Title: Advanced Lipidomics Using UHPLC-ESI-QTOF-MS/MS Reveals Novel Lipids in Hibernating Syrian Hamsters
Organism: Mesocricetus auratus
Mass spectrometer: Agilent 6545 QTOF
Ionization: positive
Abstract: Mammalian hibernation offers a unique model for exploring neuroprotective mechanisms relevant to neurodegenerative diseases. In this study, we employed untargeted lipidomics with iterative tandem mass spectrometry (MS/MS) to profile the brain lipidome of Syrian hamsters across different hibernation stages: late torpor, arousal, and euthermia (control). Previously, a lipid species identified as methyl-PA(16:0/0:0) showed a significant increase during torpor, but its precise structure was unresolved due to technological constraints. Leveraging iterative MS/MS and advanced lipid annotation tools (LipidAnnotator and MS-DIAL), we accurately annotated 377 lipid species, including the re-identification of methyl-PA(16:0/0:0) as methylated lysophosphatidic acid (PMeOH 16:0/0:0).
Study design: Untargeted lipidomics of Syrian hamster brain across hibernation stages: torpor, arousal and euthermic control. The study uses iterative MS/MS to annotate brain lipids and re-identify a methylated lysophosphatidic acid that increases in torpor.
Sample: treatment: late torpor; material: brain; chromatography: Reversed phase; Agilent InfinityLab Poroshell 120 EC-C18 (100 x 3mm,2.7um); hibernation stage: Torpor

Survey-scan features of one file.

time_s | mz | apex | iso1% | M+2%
1047 | 341.398 | 4.8e2 | - | -
1047 | 1015.935 | 4.6e2 | 91 | -
1048 | 142.159 | 5.6e2 | - | -
1048 | 453.343 | 5.4e2 | - | -
1048 | 829.005 | 5.1e2 | - | -
1048 | 810.971 | 5.1e2 | - | -
1048 | 457.288 | 5.1e2 | - | -
1048 | 157.974 | 5.0e2 | - | -
1049 | 226.989 | 1.3e3 | - | -
1049 | 607.018 | 1.0e3 | - | -
1049 | 151.122 | 8.2e2 | - | -
1049 | 333.299 | 6.1e2 | - | -
1049 | 165.138 | 5.8e2 | - | -
1049 | 866.799 | 5.1e2 | - | -
1049 | 566.427 | 5.1e2 | - | -
1049 | 229.002 | 4.5e2 | - | -
1050 | 116.107 | 7.3e2 | - | -
1050 | 374.328 | 7.0e2 | - | -
1050 | 181.170 | 5.9e2 | - | -
1050 | 223.179 | 5.9e2 | - | -
1050 | 337.179 | 5.7e2 | - | -
1050 | 298.962 | 4.6e2 | - | -
1050 | 186.222 | 4.4e2 | - | -
1051 | 339.001 | 1.5e3 | - | -
1051 | 128.125 | 1.3e3 | - | -
1051 | 108.081 | 6.7e2 | - | -
1051 | 496.984 | 6.2e2 | - | -
1051 | 396.959 | 6.1e2 | - | -
1051 | 965.913 | 5.6e2 | - | -
1051 | 270.996 | 5.6e2 | - | -
1051 | 384.364 | 4.7e2 | - | -
1051 | 590.533 | 4.4e2 | - | -
1052 | 318.278 | 6.7e2 | - | -
1052 | 144.102 | 6.5e2 | - | -
1052 | 466.369 | 6.3e2 | - | -
1052 | 400.377 | 5.9e2 | - | -
1052 | 790.586 | 5.8e2 | - | -
1052 | 256.299 | 5.3e2 | - | -
1052 | 214.011 | 5.2e2 | - | -
1052 | 923.884 | 5.2e2 | - | -
1053 | 776.572 | 5.0e2 | - | -
1053 | 238.987 | 5.0e2 | - | -
1053 | 553.371 | 5.0e2 | - | -
1053 | 339.038 | 4.8e2 | - | -
1053 | 627.492 | 4.5e2 | - | -
1054 | 450.341 | 8.4e2 | - | -
1054 | 392.355 | 5.6e2 | - | -
1055 | 327.381 | 1.1e3 | - | -
1055 | 110.084 | 8.3e2 | - | -
1055 | 457.410 | 5.9e2 | - | -
1055 | 101.060 | 5.6e2 | - | -
1055 | 494.566 | 5.0e2 | - | -
1056 | 427.388 | 7.8e2 | - | -
1056 | 380.965 | 4.4e2 | - | -
1057 | 177.013 | 6.2e2 | - | -
1057 | 437.353 | 5.4e2 | - | -
1057 | 571.430 | 5.1e2 | - | -
1057 | 696.437 | 4.9e2 | - | -
1057 | 124.086 | 4.5e2 | - | -
1058 | 828.999 | 5.2e2 | - | -
1058 | 184.133 | 5.1e2 | - | -
1059 | 132.138 | 7.5e2 | - | -
1059 | 251.185 | 6.0e2 | - | -
1059 | 549.971 | 5.5e2 | - | -
1059 | 358.979 | 4.5e2 | - | -
1060 | 123.116 | 6.0e2 | - | -
1060 | 167.964 | 5.8e2 | - | -
1061 | 463.317 | 1.1e3 | - | -
1061 | 192.138 | 5.7e2 | - | -
1061 | 443.012 | 5.7e2 | - | -
1061 | 697.652 | 4.6e2 | - | -
1062 | 226.994 | 1.2e3 | - | -
1062 | 227.217 | 5.9e2 | - | -
1062 | 759.651 | 5.2e2 | - | -
1062 | 414.981 | 4.8e2 | - | -
1062 | 222.150 | 4.5e2 | - | -
1063 | 768.986 | 1.2e3 | - | -
1063 | 558.438 | 7.0e2 | - | -
1063 | 273.184 | 5.0e2 | - | -
1064 | 393.297 | 6.4e2 | - | -
1064 | 758.987 | 6.4e2 | - | -
1064 | 170.998 | 5.2e2 | - | -
1064 | 823.749 | 4.9e2 | - | -
1064 | 632.996 | 4.8e2 | - | -
1064 | 744.943 | 4.7e2 | - | -
1065 | 347.315 | 4.8e2 | - | -
1066 | 667.643 | 4.7e2 | - | -
1067 | 240.153 | 6.0e2 | - | -
1067 | 613.476 | 5.0e2 | - | -
1067 | 523.431 | 4.5e2 | - | -
1067 | 407.344 | 4.5e2 | - | -
1068 | 167.154 | 1.9e3 | - | -
1068 | 444.309 | 5.6e2 | - | -
1068 | 624.618 | 5.1e2 | - | -
1068 | 465.332 | 4.9e2 | - | -
1069 | 400.345 | 1.1e3 | - | -
1069 | 726.996 | 4.7e2 | - | -
1069 | 144.102 | 4.6e2 | - | -
1069 | 392.356 | 4.5e2 | - | -
1070 | 133.086 | 8.8e2 | - | -
1070 | 485.440 | 6.7e2 | - | -
1070 | 604.975 | 6.1e2 | - | -
1070 | 181.170 | 6.0e2 | - | -
1070 | 498.401 | 5.8e2 | - | -
1070 | 213.196 | 5.2e2 | - | -
1070 | 258.279 | 4.9e2 | - | -
1070 | 637.624 | 4.9e2 | - | -
1070 | 228.196 | 4.6e2 | - | -
1070 | 157.975 | 4.5e2 | - | -
1070 | 922.866 | 4.4e2 | - | -
1070 | 333.300 | 4.4e2 | - | -
1071 | 361.223 | 5.2e2 | - | -
1071 | 187.031 | 5.0e2 | - | -
1072 | 150.127 | 6.3e2 | - | -
1072 | 371.228 | 6.3e2 | - | -
1072 | 136.112 | 5.9e2 | - | -
1072 | 436.382 | 5.5e2 | - | -
1072 | 565.362 | 5.2e2 | - | -
1072 | 585.444 | 4.7e2 | - | -
1073 | 226.988 | 1.1e3 | - | -
1073 | 227.001 | 9.8e2 | - | -
1073 | 251.184 | 5.9e2 | - | -
1073 | 617.008 | 5.6e2 | - | -
1073 | 484.384 | 5.5e2 | - | -
1073 | 937.898 | 5.2e2 | - | -
1073 | 453.165 | 4.4e2 | - | -
1074 | 977.921 | 1.6e3 | 83 | -
1074 | 142.158 | 6.2e2 | - | -
1074 | 229.001 | 5.7e2 | - | -
1074 | 484.410 | 5.5e2 | - | -
1075 | 298.346 | 7.9e2 | - | -
1075 | 813.010 | 7.2e2 | - | -
1075 | 379.281 | 5.6e2 | - | -
1075 | 171.138 | 4.9e2 | - | -
1075 | 213.157 | 4.7e2 | - | -
1075 | 284.178 | 4.7e2 | - | -
1076 | 800.974 | 7.5e2 | - | -
1076 | 936.894 | 5.8e2 | - | -
1076 | 715.011 | 5.0e2 | - | -
1076 | 787.018 | 4.4e2 | - | -
1077 | 562.992 | 1.9e3 | - | -
1077 | 323.007 | 1.7e3 | - | -
1077 | 405.010 | 1.7e3 | - | -
1077 | 184.980 | 1.1e3 | - | -
1077 | 365.105 | 9.4e2 | - | -
1077 | 284.971 | 5.6e2 | - | -
1077 | 810.973 | 5.3e2 | - | -
1077 | 349.020 | 5.0e2 | - | -
1077 | 440.357 | 4.7e2 | - | -
1078 | 531.002 | 3.0e3 | 14 | -
1078 | 448.999 | 2.9e3 | - | -
1078 | 433.004 | 2.4e3 | - | -
1078 | 284.993 | 2.3e3 | - | -
1078 | 546.997 | 2.2e3 | - | -
1078 | 351.002 | 1.9e3 | - | -
1078 | 670.988 | 1.7e3 | - | -
1078 | 515.007 | 1.7e3 | - | -
1078 | 654.994 | 1.7e3 | - | -
1078 | 572.991 | 1.5e3 | - | -
1078 | 752.991 | 1.4e3 | - | -
1078 | 588.985 | 1.2e3 | - | -
1078 | 736.996 | 1.1e3 | - | -
1078 | 629.000 | 9.4e2 | - | -
1078 | 575.028 | 9.0e2 | - | -
1078 | 120.984 | 7.5e2 | - | -
1078 | 477.030 | 6.9e2 | - | -
1078 | 487.012 | 5.9e2 | - | -
1078 | 699.017 | 5.4e2 | - | -
1078 | 794.976 | 5.2e2 | - | -
1078 | 872.908 | 4.9e2 | - | -
1079 | 228.983 | 2.7e3 | - | -
1079 | 556.996 | 1.9e3 | - | -
1079 | 392.991 | 1.5e3 | - | -
1079 | 638.998 | 1.1e3 | - | -
1079 | 474.994 | 6.2e2 | - | -
1079 | 490.986 | 6.1e2 | - | -
1079 | 214.982 | 5.9e2 | - | -
1079 | 696.979 | 5.2e2 | - | -
1080 | 188.968 | 1.9e3 | - | -
1080 | 352.974 | 1.4e3 | - | -
1080 | 104.107 | 1.4e3 | - | -
1080 | 242.977 | 1.3e3 | - | -
1080 | 146.093 | 5.9e2 | - | -
1080 | 160.973 | 5.7e2 | - | -
1080 | 200.989 | 5.2e2 | - | -
1080 | 179.119 | 5.0e2 | - | -
1080 | 636.946 | 4.7e2 | - | -
1080 | 402.233 | 4.4e2 | - | -
1081 | 103.955 | 2.0e3 | - | -
1081 | 844.606 | 1.2e3 | 63 | -
1081 | 818.589 | 1.1e3 | 53 | -
1081 | 760.583 | 9.5e2 | - | -
1081 | 105.954 | 7.6e2 | - | -
1081 | 846.618 | 7.1e2 | - | -
1081 | 330.900 | 6.7e2 | - | -
1081 | 218.929 | 6.4e2 | - | -
1081 | 179.035 | 5.7e2 | - | -
1081 | 170.118 | 5.6e2 | - | -
1081 | 168.150 | 5.0e2 | - | -
1081 | 412.903 | 4.7e2 | - | -
